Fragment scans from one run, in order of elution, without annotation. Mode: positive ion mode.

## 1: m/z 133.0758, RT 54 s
79.0530 [70]
91.0404 [66]
105.0457 [100]
106.0639 [199]
117.0554 [44]
118.0527 [541]
131.0617 [173]
133.0751 [999]

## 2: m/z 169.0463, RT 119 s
84.9597 [999]
88.9506 [36]
97.0084 [30]
102.9698 [139]
120.9809 [56]
133.9770 [51]
142.9850 [108]
152.9524 [50]

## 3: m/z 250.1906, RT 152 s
123.1151 [43]
172.9664 [67]
174.9843 [77]
182.9366 [45]
184.9680 [50]
191.9396 [74]
198.9271 [73]
200.9455 [169]
201.9460 [67]
209.9484 [53]
216.9389 [206]
234.9508 [999]
235.9521 [47]
239.9350 [53]

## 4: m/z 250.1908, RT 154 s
81.0716 [55]
174.9857 [113]
182.9388 [45]
191.9410 [65]
198.9292 [111]
200.9463 [289]
215.0216 [51]
216.9401 [111]
234.9510 [999]
235.9487 [71]

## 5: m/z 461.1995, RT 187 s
120.0817 [38]
129.1024 [23]
136.0794 [22]
368.8838 [40]
386.8967 [22]
390.8543 [38]
392.8569 [23]
399.8739 [22]
403.3376 [21]
418.8450 [22]
428.8513 [52]
446.8678 [49]
459.1835 [370]
461.1999 [999]

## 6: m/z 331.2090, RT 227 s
170.9672 [29]
269.9221 [53]
290.9015 [40]
299.9011 [44]
329.1920 [164]
331.2088 [999]

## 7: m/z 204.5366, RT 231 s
92.0503 [502]
108.0429 [999]
110.0586 [189]
138.9623 [220]
156.0110 [341]
156.9739 [422]
161.0462 [196]
172.0868 [245]
174.9832 [885]
180.0096 [189]
184.9660 [332]
197.0052 [200]
198.0186 [484]
200.9486 [251]

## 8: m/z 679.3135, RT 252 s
84.0815 [26]
86.0960 [44]
110.0692 [22]
120.0756 [32]
129.1021 [39]
136.0752 [35]
201.1241 [27]
679.3159 [999]

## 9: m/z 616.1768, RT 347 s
437.1914 [13]
540.0077 [18]
555.1693 [18]
557.1632 [237]
558.1681 [100]
559.1702 [19]
614.1804 [66]
616.1770 [999]

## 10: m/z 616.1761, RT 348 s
498.1500 [17]
540.0035 [21]
555.1688 [27]
556.1688 [14]
557.1644 [320]
558.0117 [12]
558.1656 [113]
559.1719 [26]
614.1825 [64]
616.1769 [999]

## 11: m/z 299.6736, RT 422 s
104.1074 [429]
112.9903 [299]
125.0006 [205]
131.0013 [251]
136.9307 [325]
149.0110 [148]
154.9401 [244]
180.9573 [156]
184.0725 [999]
190.9618 [293]
216.9770 [294]
230.9314 [228]
248.9393 [278]
266.9506 [152]

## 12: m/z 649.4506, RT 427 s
184.0729 [125]
647.1931 [26]
649.4515 [999]

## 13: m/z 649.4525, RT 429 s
184.0725 [225]
633.1791 [44]
647.2021 [42]
647.7006 [60]
649.4502 [999]

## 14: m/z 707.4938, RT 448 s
184.0725 [114]
311.2932 [43]
504.2765 [26]
628.2449 [36]
707.4915 [999]

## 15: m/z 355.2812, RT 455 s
311.1887 [54]
317.1792 [82]
329.1952 [45]
335.1914 [121]
336.1892 [33]
355.2820 [999]

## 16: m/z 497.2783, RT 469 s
184.0720 [55]
368.8799 [48]
441.2170 [173]
442.2219 [78]
494.5682 [114]
495.5742 [125]
497.2776 [999]

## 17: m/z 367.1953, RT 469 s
116.9868 [37]
123.0120 [29]
137.0272 [28]
155.0376 [46]
169.0540 [54]
189.0393 [34]
209.0494 [33]
227.0568 [59]
249.0780 [35]
255.0910 [64]
267.0911 [52]
300.8838 [30]
367.1935 [999]

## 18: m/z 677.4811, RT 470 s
184.0726 [200]
367.1955 [32]
368.1991 [16]
677.4812 [999]

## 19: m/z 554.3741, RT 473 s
339.2219 [54]
425.3068 [60]
478.3315 [66]
551.3569 [61]
554.3715 [999]

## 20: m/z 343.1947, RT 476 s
123.0131 [43]
141.0202 [47]
148.0009 [30]
201.0412 [47]
211.0665 [47]
211.0973 [23]
229.0748 [53]
263.0901 [30]
269.1120 [24]
341.2678 [23]
343.1942 [999]

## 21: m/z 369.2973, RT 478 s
337.2039 [86]
338.2086 [86]
339.2108 [113]
341.1966 [70]
369.2974 [999]

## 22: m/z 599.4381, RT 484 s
319.1939 [176]
320.2002 [45]
337.2054 [999]
338.2086 [177]
355.2163 [128]

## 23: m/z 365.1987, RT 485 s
158.9634 [34]
319.1943 [200]
337.2055 [999]
338.2083 [112]
355.2172 [123]

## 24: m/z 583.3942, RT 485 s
402.8496 [34]
519.2606 [36]
583.3934 [999]

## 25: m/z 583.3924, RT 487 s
184.0722 [24]
337.2077 [32]
452.8260 [28]
583.3954 [999]

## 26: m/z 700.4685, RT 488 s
184.0469 [79]
184.0725 [999]
185.0777 [162]
226.9514 [88]
311.2934 [685]
312.2989 [450]
313.3071 [62]
339.2863 [216]
697.6536 [190]
700.4711 [899]

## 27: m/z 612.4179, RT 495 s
609.3998 [31]
612.4153 [999]

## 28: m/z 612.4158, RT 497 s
331.2097 [19]
612.4146 [999]

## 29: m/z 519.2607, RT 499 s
516.3962 [5]
519.2607 [999]

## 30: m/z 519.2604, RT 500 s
270.3192 [32]
322.8699 [25]
516.3933 [46]
517.3959 [23]
519.2607 [999]

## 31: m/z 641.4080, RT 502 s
184.0716 [26]
283.2619 [47]
301.2106 [30]
311.2923 [21]
505.2742 [40]
506.2737 [20]
638.3854 [15]
639.3893 [236]
641.4078 [999]

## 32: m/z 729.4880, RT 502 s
146.9817 [53]
184.0726 [999]
185.0745 [52]
339.2856 [147]
543.4984 [40]
547.3947 [106]
671.3986 [70]
729.4853 [779]

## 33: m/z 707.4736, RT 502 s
124.9991 [40]
184.0728 [860]
185.0740 [141]
365.3022 [115]
505.2723 [40]
704.4893 [58]
705.3888 [49]
705.4877 [74]
707.4752 [999]

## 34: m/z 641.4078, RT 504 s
184.0730 [32]
283.2672 [32]
301.2095 [27]
311.2923 [34]
638.3878 [24]
639.3957 [172]
641.4089 [999]

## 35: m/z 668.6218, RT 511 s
184.0708 [96]
283.2613 [999]
284.2661 [177]
311.2941 [939]
312.2949 [305]
327.2266 [57]
664.9529 [53]
665.3870 [40]
665.4377 [72]
666.4183 [51]
668.6149 [497]

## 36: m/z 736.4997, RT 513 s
184.0721 [491]
185.0785 [53]
733.4861 [50]
736.4980 [999]

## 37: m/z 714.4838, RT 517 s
184.0710 [65]
714.4849 [999]

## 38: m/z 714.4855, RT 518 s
184.0479 [53]
184.0739 [132]
714.4844 [999]

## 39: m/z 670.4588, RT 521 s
186.1248 [30]
283.2649 [403]
284.2696 [117]
311.2947 [548]
312.3026 [79]
668.6187 [203]
670.4575 [999]

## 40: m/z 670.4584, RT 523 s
283.2641 [220]
284.2666 [40]
311.2953 [249]
312.2982 [37]
668.6196 [152]
670.4594 [999]

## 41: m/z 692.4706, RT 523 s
184.0731 [75]
311.2933 [999]
312.2990 [85]
692.4724 [718]

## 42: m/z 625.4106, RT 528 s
393.9691 [35]
475.9941 [33]
477.9903 [53]
540.0061 [108]
558.0201 [51]
622.0296 [999]
623.0328 [266]

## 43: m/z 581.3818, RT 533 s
158.9630 [62]
184.0772 [92]
240.9215 [123]
330.8916 [87]
382.8271 [67]
390.8562 [52]
400.8409 [81]
422.8292 [71]
450.8190 [72]
581.3853 [999]

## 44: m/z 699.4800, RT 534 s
184.0745 [56]
226.9508 [50]
311.2942 [999]
312.2973 [249]
339.2910 [71]
696.6511 [235]
697.6579 [119]
699.4774 [757]

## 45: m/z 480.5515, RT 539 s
240.9176 [65]
360.8406 [47]
480.5505 [999]

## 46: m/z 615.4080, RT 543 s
117.0948 [51]
283.2622 [64]
390.8505 [58]
615.4058 [999]

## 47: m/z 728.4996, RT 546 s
184.0729 [265]
339.2881 [185]
340.2927 [46]
390.2639 [31]
544.5036 [28]
588.5481 [36]
708.4719 [29]
725.5013 [30]
728.5002 [999]

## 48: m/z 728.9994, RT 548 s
184.0729 [258]
305.2849 [24]
337.2684 [30]
339.2902 [115]
340.2930 [24]
390.2745 [34]
550.7874 [28]
727.4876 [53]
729.0027 [999]

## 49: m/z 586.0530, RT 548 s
322.8659 [68]
422.8257 [89]
451.2458 [208]
554.3872 [61]
584.3694 [69]
586.0560 [999]

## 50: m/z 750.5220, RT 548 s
164.0060 [109]
184.0724 [363]
226.9516 [45]
361.2720 [75]
570.5384 [52]
707.5059 [75]
746.8284 [53]
747.1541 [81]
747.5014 [112]
747.8572 [47]
750.5161 [999]

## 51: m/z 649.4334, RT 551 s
158.9633 [66]
308.9071 [121]
330.8861 [101]
422.8324 [78]
490.8152 [75]
520.7690 [78]
649.4293 [999]

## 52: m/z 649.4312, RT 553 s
90.9754 [61]
184.0733 [50]
226.9510 [136]
242.9226 [50]
308.9063 [49]
330.8875 [120]
398.8753 [55]
416.8899 [58]
451.2451 [68]
490.8161 [54]
649.4321 [999]

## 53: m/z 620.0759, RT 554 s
289.9426 [59]
331.9566 [116]
351.9589 [82]
393.9690 [211]
413.9767 [183]
415.9718 [89]
455.9877 [178]
475.9937 [170]
477.9890 [351]
478.9866 [62]
540.0067 [999]
541.0052 [123]
558.0157 [310]
620.0753 [267]

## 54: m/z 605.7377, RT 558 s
129.9860 [52]
184.0712 [180]
534.3171 [54]
605.7380 [999]

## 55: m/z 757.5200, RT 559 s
146.9827 [33]
184.0740 [684]
697.4741 [44]
757.5203 [999]

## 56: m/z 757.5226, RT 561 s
146.9823 [42]
157.1017 [19]
184.0724 [338]
185.0749 [30]
226.9454 [22]
697.4779 [20]
698.4705 [17]
757.5217 [999]

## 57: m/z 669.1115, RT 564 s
158.9627 [53]
226.9511 [72]
283.2635 [999]
284.2677 [204]
311.2946 [945]
312.2996 [207]
490.8188 [39]
669.1111 [916]

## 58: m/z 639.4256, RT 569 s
226.9525 [67]
311.2997 [51]
322.8702 [76]
324.8654 [35]
362.8605 [42]
390.8566 [199]
412.8359 [38]
430.8514 [62]
458.8400 [82]
460.8109 [69]
639.4260 [999]

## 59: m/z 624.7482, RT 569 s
477.9905 [43]
540.0051 [104]
558.0189 [36]
622.0302 [999]
623.0320 [167]
624.7505 [41]

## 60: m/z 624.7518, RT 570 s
477.9911 [44]
540.0054 [115]
558.0161 [33]
622.0294 [999]
623.0333 [179]
624.7514 [52]

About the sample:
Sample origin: Mus musculus
Mass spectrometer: impact
Study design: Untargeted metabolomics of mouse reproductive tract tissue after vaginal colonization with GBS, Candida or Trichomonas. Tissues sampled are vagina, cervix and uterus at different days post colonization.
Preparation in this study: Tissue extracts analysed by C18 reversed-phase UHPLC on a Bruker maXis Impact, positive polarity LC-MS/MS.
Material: uterus
Method: C18 RP-UHPLC positive maXis Impact
Treatment: Candida colonization
